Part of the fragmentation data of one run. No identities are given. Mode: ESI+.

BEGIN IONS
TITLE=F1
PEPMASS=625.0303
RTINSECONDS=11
125.9904 2
206.9698 1
212.9168 1
245.9358 1
267.9407 1
269.9361 2
287.9474 1
289.9406 2
290.9293 1
291.9374 1
309.9517 1
311.9482 1
329.9576 1
331.9522 3
333.9475 1
351.9592 3
353.9556 1
373.9624 1
393.9704 5
413.9776 3
415.9709 2
455.9857 4
457.9796 2
475.9921 5
476.9945 1
477.9886 7
478.9903 2
540.0047 17
541.0100 5
558.0151 6
559.0165 2
622.0276 100
623.0305 40
625.0322 1
END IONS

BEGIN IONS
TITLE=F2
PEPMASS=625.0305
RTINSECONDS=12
245.9371 1
269.9353 1
274.9343 1
287.9474 2
289.9427 2
290.9273 1
309.9499 2
311.9476 1
329.9541 1
331.9524 3
333.9473 1
351.9605 3
353.9539 2
393.9687 5
394.9718 1
395.9654 1
413.9773 3
414.9747 1
415.9716 3
455.9854 5
457.9823 2
475.9910 5
477.9878 7
478.9866 2
540.0047 17
541.0086 4
558.0167 6
559.0156 2
622.0278 100
623.0298 35
END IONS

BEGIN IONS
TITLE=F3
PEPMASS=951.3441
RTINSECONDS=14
126.0542 29
130.0879 9
133.0619 8
138.0548 41
139.0587 9
145.0503 8
145.0677 6
150.0509 6
160.0784 6
163.0624 12
168.0660 41
169.0697 6
185.0954 6
186.0758 25
197.0421 9
204.0864 100
205.0849 8
216.0957 7
274.0956 25
292.1030 11
294.1056 8
314.1019 6
366.1353 40
367.1445 11
397.1353 6
407.1674 7
447.1520 6
470.1455 6
471.1836 6
495.1888 7
528.1877 10
657.2273 10
690.2185 7
698.2468 7
713.2390 6
881.8145 6
END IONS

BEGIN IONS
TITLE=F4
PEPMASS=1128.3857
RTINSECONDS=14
98.0617 8
115.0396 8
126.0536 10
128.0472 8
138.0551 42
139.0591 8
145.0523 8
147.1093 12
168.0639 31
169.0709 17
186.0749 36
203.1046 10
204.0863 100
205.0910 10
214.0700 9
246.0461 8
258.1117 10
274.0920 15
275.1004 12
291.1556 8
292.1009 24
314.0899 10
366.1400 38
407.1645 10
437.1820 8
471.2240 12
527.1508 11
528.1902 11
550.1653 10
569.2360 8
673.2456 10
690.2411 10
725.2820 8
763.2698 8
980.6810 9
1096.3878 8
END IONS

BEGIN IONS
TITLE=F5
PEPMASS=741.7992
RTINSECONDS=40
110.0562 10
126.0564 16
138.0556 30
151.0348 16
152.0387 14
166.0523 10
166.0835 9
167.0344 23
168.0645 12
170.0811 9
172.0578 10
179.0317 16
182.0465 10
186.0760 17
189.0881 13
189.1230 10
196.0560 10
197.0434 14
200.1409 10
204.0847 52
210.1246 12
214.0730 13
228.1313 15
229.1274 13
232.0831 13
233.1469 9
238.0702 10
274.0892 100
275.0924 12
292.1013 24
329.1794 12
366.1421 13
377.2000 12
407.1703 11
517.2643 10
535.2701 11
END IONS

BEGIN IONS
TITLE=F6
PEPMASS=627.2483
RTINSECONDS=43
106.0662 7
121.0275 13
123.0400 9
126.0550 28
138.0554 34
144.0665 16
150.0551 13
151.0361 9
161.0868 8
166.0506 11
167.0340 18
168.0648 12
172.0613 7
178.0476 6
179.0340 17
182.0424 16
186.0755 36
187.0778 6
188.0684 6
189.0864 23
196.0598 10
197.0432 30
204.0860 50
208.0592 7
214.0702 17
215.0564 13
232.0833 17
256.0790 20
270.1345 6
274.0913 100
275.0942 9
292.1037 32
293.1046 13
306.1617 14
366.1349 10
624.0285 19
END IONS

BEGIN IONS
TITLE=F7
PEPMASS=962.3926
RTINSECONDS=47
116.0698 13
119.0923 8
126.0562 11
127.0334 8
138.0543 10
163.0586 13
167.0338 9
168.0660 17
173.0959 8
182.9990 8
186.0750 46
189.0847 24
189.1515 9
196.0622 10
197.0457 16
204.0858 100
205.0921 28
215.1445 8
251.1576 8
274.0905 85
275.0946 11
292.1022 29
293.1053 18
306.1662 28
366.1382 53
367.1381 8
495.1839 21
496.1713 9
503.0690 8
506.2516 16
509.2487 12
534.2122 8
555.1671 9
622.0197 8
657.2324 16
765.2020 9
END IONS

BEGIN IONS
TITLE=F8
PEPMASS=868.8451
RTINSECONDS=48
138.0539 14
167.0331 19
168.0655 10
171.1138 7
179.0327 8
186.0761 11
196.0591 7
197.0426 16
199.1077 7
204.0865 23
214.0659 5
215.0557 7
217.1186 17
232.0793 5
256.0821 10
257.0834 5
274.0907 100
275.0966 17
292.1020 31
318.1664 8
348.0972 5
351.1654 8
366.1386 10
367.1598 6
369.1737 10
387.1919 7
495.1799 7
537.2271 5
555.2387 25
556.2412 5
573.2527 22
574.2560 8
603.2975 16
789.3594 25
790.3613 7
791.3596 5
END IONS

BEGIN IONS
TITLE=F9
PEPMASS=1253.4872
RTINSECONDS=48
116.0671 4
126.0538 11
138.0552 9
144.0663 9
167.0346 5
168.0638 10
186.0760 20
189.0879 13
197.0393 5
204.0862 100
205.0916 8
274.0920 68
275.0932 10
276.1039 4
288.1527 4
292.1012 45
293.1064 12
306.1660 33
307.1417 6
307.1667 4
352.1239 7
366.1381 20
367.1423 7
495.1826 66
496.1833 12
509.2406 15
510.2473 8
528.1891 5
657.2335 11
658.2351 6
800.3373 19
801.3375 10
948.3289 11
949.3336 4
962.3945 8
1253.4807 16
END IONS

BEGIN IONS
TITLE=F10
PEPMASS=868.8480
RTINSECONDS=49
121.0292 16
138.0538 11
144.0654 6
151.0393 6
166.0518 6
167.0323 22
179.0346 9
186.0755 15
196.0566 6
197.0457 17
204.0849 18
214.0722 8
215.0544 7
217.1152 18
232.0824 12
239.0767 6
256.0787 14
274.0908 100
275.0922 15
276.0895 5
292.1019 25
293.1010 11
348.1076 6
366.1395 7
369.1791 7
385.1701 6
537.2278 5
545.2548 5
555.2397 16
573.2489 36
574.2499 6
603.2990 20
622.0216 7
789.3628 21
790.3652 9
791.3614 5
END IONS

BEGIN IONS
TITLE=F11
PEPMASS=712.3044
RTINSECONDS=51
121.0276 13
123.0432 7
126.0542 13
138.0558 16
150.0539 8
151.0378 12
158.0928 5
166.0495 8
167.0332 43
168.0680 7
175.1170 7
179.0336 15
182.0464 10
186.0762 10
196.0602 7
197.0444 37
204.0865 14
214.0702 19
215.0537 14
232.0811 15
238.0662 10
256.0793 13
259.1404 11
274.0912 100
275.0952 12
292.0992 29
293.1053 10
366.1390 5
435.2050 7
459.2604 6
476.2811 56
477.2870 15
478.2477 11
679.3605 76
680.3632 30
681.3641 9
END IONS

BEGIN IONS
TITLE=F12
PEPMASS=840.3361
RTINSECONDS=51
121.0272 9
126.0533 8
138.0556 7
144.0645 4
151.0422 4
166.0476 7
167.0327 16
168.0661 4
178.0492 4
179.0330 7
186.0760 15
197.0441 16
198.0467 6
204.0859 17
214.0736 5
215.0540 12
217.1195 21
218.1215 5
232.0809 4
256.0812 14
274.0917 100
275.0930 13
292.1014 24
310.1374 7
328.1490 4
366.1389 6
397.1743 4
462.2020 5
480.2074 14
498.2148 12
516.2298 15
622.0236 5
678.3061 4
714.3214 5
732.3408 41
733.3405 14
END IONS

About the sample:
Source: Mus musculus
Mass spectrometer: impact
Material: feces
Genotype: ApoE knockout
Study: ApoE-Knockout Mice Hypoxia Antibiotics
